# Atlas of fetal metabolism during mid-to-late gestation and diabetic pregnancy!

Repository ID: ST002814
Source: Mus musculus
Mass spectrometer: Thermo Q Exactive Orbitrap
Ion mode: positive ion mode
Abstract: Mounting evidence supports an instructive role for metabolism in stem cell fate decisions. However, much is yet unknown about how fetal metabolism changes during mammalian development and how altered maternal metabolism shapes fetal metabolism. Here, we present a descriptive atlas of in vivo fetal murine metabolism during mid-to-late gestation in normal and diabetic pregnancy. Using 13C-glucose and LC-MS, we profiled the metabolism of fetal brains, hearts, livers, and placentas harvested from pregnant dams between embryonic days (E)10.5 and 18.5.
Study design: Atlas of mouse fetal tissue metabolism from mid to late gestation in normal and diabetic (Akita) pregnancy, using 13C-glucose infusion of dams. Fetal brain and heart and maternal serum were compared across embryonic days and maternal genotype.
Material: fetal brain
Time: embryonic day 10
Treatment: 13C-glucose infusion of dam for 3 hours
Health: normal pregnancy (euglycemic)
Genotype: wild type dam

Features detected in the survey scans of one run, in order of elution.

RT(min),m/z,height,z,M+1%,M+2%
12.90,188.175,3.1e4,-,-,-
12.90,343.205,2.8e4,-,-,-
12.90,365.186,2.6e4,-,-,-
12.90,228.231,1.7e4,-,-,-
12.90,386.192,1.4e4,-,-,-
12.90,370.232,1.1e4,-,-,-
12.90,365.175,1.0e4,-,-,-
12.90,172.169,1.0e4,-,-,-
12.90,174.149,8.1e3,-,-,-
12.96,295.077,9.1e4,-,-,-
12.96,146.165,8.9e4,1,13,-
12.96,213.074,4.3e4,-,-,-
12.96,157.108,2.2e4,-,-,-
12.96,201.115,2.0e4,-,-,-
12.96,259.074,2.0e4,-,-,-
12.96,176.091,1.8e4,-,-,-
12.96,192.159,1.5e4,-,-,-
12.96,200.164,1.2e4,-,-,-
12.96,251.200,1.0e4,-,-,-
12.96,173.128,1.0e4,-,-,-
12.96,82.014,8.9e3,-,-,-
12.96,163.075,8.2e3,-,-,-
12.96,94.065,8.0e3,-,-,-
12.96,274.273,7.6e3,-,-,-
13.01,175.126,2.9e5,-,-,-
13.01,158.092,2.9e5,1,7,-
13.01,175.125,1.9e5,-,-,-
13.01,219.082,1.7e5,1,8,-
13.01,371.211,1.5e5,1,14,-
13.01,175.150,1.3e5,-,-,-
13.01,175.108,1.3e5,-,-,-
13.01,219.108,1.3e5,1,10,-
13.01,238.114,1.1e5,1,10,17
13.01,152.047,1.0e5,-,-,-
13.01,175.131,7.3e4,-,-,-
13.01,212.061,7.0e4,-,-,-
13.01,130.097,5.3e4,-,-,-
13.01,175.097,4.5e4,-,-,-
13.01,254.091,4.4e4,-,-,-
13.01,393.193,3.7e4,-,-,-
13.01,237.195,3.5e4,-,-,-
13.01,408.187,3.4e4,-,-,-
13.01,368.195,2.9e4,-,-,-
13.01,371.199,2.6e4,-,-,-
13.01,235.097,2.5e4,-,-,-
13.01,523.340,2.4e4,-,-,-
13.01,317.046,2.3e4,-,-,-
13.01,73.063,1.7e4,-,-,-
13.01,262.143,1.4e4,-,-,-
13.01,114.103,1.3e4,-,-,-
13.01,180.074,1.2e4,-,-,-
13.01,545.323,1.1e4,-,-,-
13.01,186.112,1.1e4,-,-,-
13.01,336.090,1.1e4,-,-,-
13.01,183.137,1.0e4,-,-,-
13.01,164.136,9.6e3,-,-,-
13.01,415.035,9.5e3,-,-,-
13.01,99.055,9.4e3,-,-,-
13.01,428.035,9.1e3,-,-,-
13.06,137.071,1.6e5,-,-,-
13.06,212.105,7.6e4,-,-,-
13.06,257.152,4.3e4,-,-,-
13.06,317.058,3.8e4,-,-,-
13.06,175.303,3.6e4,-,-,-
13.06,179.090,2.6e4,-,-,-
13.06,174.932,2.3e4,-,-,-
13.06,235.056,2.1e4,-,-,-
13.06,124.041,1.8e4,-,-,-
13.06,253.095,1.7e4,-,-,-
13.06,156.101,1.6e4,-,-,-
13.06,434.333,1.6e4,-,-,-
13.06,175.163,1.5e4,-,-,-
13.06,313.074,1.3e4,-,-,-
13.06,284.196,1.3e4,-,-,-
13.06,115.075,1.3e4,-,-,-
13.06,415.209,1.3e4,-,-,-
13.06,178.986,1.2e4,-,-,-
13.06,391.051,1.2e4,-,-,-
13.06,393.181,1.1e4,-,-,-
13.06,136.075,1.1e4,-,-,-
13.06,212.341,1.1e4,-,-,-
13.06,181.122,1.0e4,-,-,-
13.06,201.159,9.4e3,-,-,-
13.06,338.340,8.4e3,-,-,-
13.06,330.201,8.2e3,-,-,-
13.12,175.179,9.3e4,-,-,-
13.12,175.147,9.0e4,-,-,-
13.12,237.080,4.5e4,-,-,-
13.12,255.097,4.2e4,-,-,-
13.12,176.095,1.9e4,-,-,-
13.12,277.072,1.7e4,-,-,-
13.12,117.070,1.6e4,-,-,-
13.12,468.242,1.6e4,-,-,-
13.12,243.137,1.5e4,-,-,-
13.12,295.118,1.3e4,-,-,-
13.12,122.096,6.5e3,-,-,-
13.17,212.086,8.5e4,-,-,-
13.17,295.064,1.3e4,-,-,-
13.17,202.107,9.5e3,-,-,-
13.17,240.170,8.7e3,-,-,-
13.17,103.087,8.2e3,-,-,-
13.17,216.123,7.3e3,-,-,-
13.17,153.050,7.2e3,-,-,-
13.23,137.071,2.1e5,1,8,-
13.23,165.067,2.4e4,-,-,-
13.23,241.085,7.7e3,-,-,-
13.23,216.159,7.0e3,-,-,-
13.29,258.109,1.8e4,-,-,-
13.29,177.054,1.4e4,-,-,-
13.29,195.064,1.1e4,-,-,-
13.29,180.904,7.9e3,-,-,-
13.29,227.199,7.5e3,-,-,-
13.34,452.320,1.6e5,1,23,-
13.34,203.006,5.4e4,-,-,-
13.34,180.044,4.5e4,-,-,-
13.34,201.972,2.2e4,-,-,-
13.34,296.257,1.7e4,-,-,-
13.34,175.153,1.6e4,-,-,-
13.34,287.220,1.2e4,-,-,-
13.34,298.273,1.1e4,-,-,-
13.34,187.096,8.1e3,-,-,-
13.34,145.097,8.0e3,-,-,-
13.34,143.048,7.9e3,-,-,-
13.34,110.060,7.7e3,-,-,-
13.34,354.283,6.4e3,-,-,-
13.34,272.257,6.3e3,-,-,-
13.40,164.066,2.1e5,-,-,-
13.40,123.040,1.2e5,1,5,15
13.40,330.072,1.3e4,-,-,-
13.40,111.117,1.2e4,-,-,-
13.40,200.128,1.1e4,-,-,-
13.40,225.122,9.6e3,-,-,-
13.40,384.219,8.6e3,-,-,-
13.40,394.187,8.5e3,-,-,-
13.40,184.133,7.7e3,-,-,-
13.40,151.086,7.1e3,-,-,-
13.40,81.017,7.0e3,-,-,-
13.40,92.071,6.4e3,-,-,-
13.40,331.001,5.8e3,-,-,-
13.40,201.123,5.8e3,-,-,-
13.46,189.162,3.7e4,-,-,-
13.46,212.108,2.7e4,-,-,-
13.46,252.162,2.5e4,-,-,-
13.46,183.101,1.0e4,-,-,-
13.46,202.143,8.7e3,-,-,-
13.46,226.107,8.0e3,-,-,-
13.46,183.974,7.3e3,-,-,-
13.46,536.163,7.3e3,-,-,-
13.46,118.050,6.6e3,-,-,-
13.46,299.257,5.8e3,-,-,-
13.51,211.116,7.1e4,-,-,-
13.51,400.221,5.8e4,-,-,-
13.51,189.106,3.9e4,-,-,-
13.51,189.143,3.9e4,-,-,-
13.51,451.118,3.7e4,-,-,-
13.51,212.074,3.1e4,-,-,-
13.51,166.064,3.1e4,-,-,-
13.51,189.152,2.1e4,-,-,-
13.51,309.093,1.9e4,-,-,-
13.51,189.067,1.8e4,-,-,-
13.51,189.148,1.5e4,-,-,-
13.51,473.100,1.4e4,-,-,-
13.51,158.921,1.3e4,-,-,-
13.51,354.034,1.3e4,-,-,-
13.51,233.123,1.2e4,-,-,-
13.51,262.906,8.9e3,-,-,-
13.51,271.226,7.6e3,-,-,-
13.51,196.117,6.7e3,-,-,-
13.51,353.205,6.4e3,-,-,-
13.51,288.252,6.4e3,-,-,-
13.57,190.131,9.6e4,-,-,-
13.57,142.948,8.4e4,-,-,-
13.57,144.113,5.9e4,-,-,-
13.57,212.010,2.8e4,-,-,-
13.57,233.098,2.0e4,-,-,-
13.57,172.107,1.8e4,-,-,-
13.57,252.129,1.7e4,-,-,-
13.57,251.095,1.0e4,-,-,-
13.57,165.070,9.8e3,-,-,-
13.57,198.007,7.8e3,-,-,-
13.57,112.076,7.1e3,-,-,-
13.57,227.138,5.9e3,-,-,-
13.57,148.079,5.2e3,-,-,-
13.64,189.103,2.7e4,-,-,-
13.64,189.063,2.2e4,-,-,-
13.64,218.983,2.0e4,-,-,-
13.64,220.924,1.8e4,-,-,-
13.64,189.123,1.6e4,-,-,-
13.64,212.069,1.5e4,-,-,-
13.64,264.158,1.1e4,-,-,-
13.64,103.087,5.8e3,-,-,-
13.64,230.174,5.1e3,-,-,-
13.64,251.200,4.7e3,-,-,-
13.64,279.092,4.7e3,-,-,-
13.69,217.949,1.8e4,-,-,-
13.69,244.033,9.2e3,-,-,-
13.69,274.273,6.5e3,-,-,-
13.69,187.132,6.1e3,-,-,-
13.69,200.967,5.0e3,-,-,-
13.75,215.015,1.4e4,-,-,-
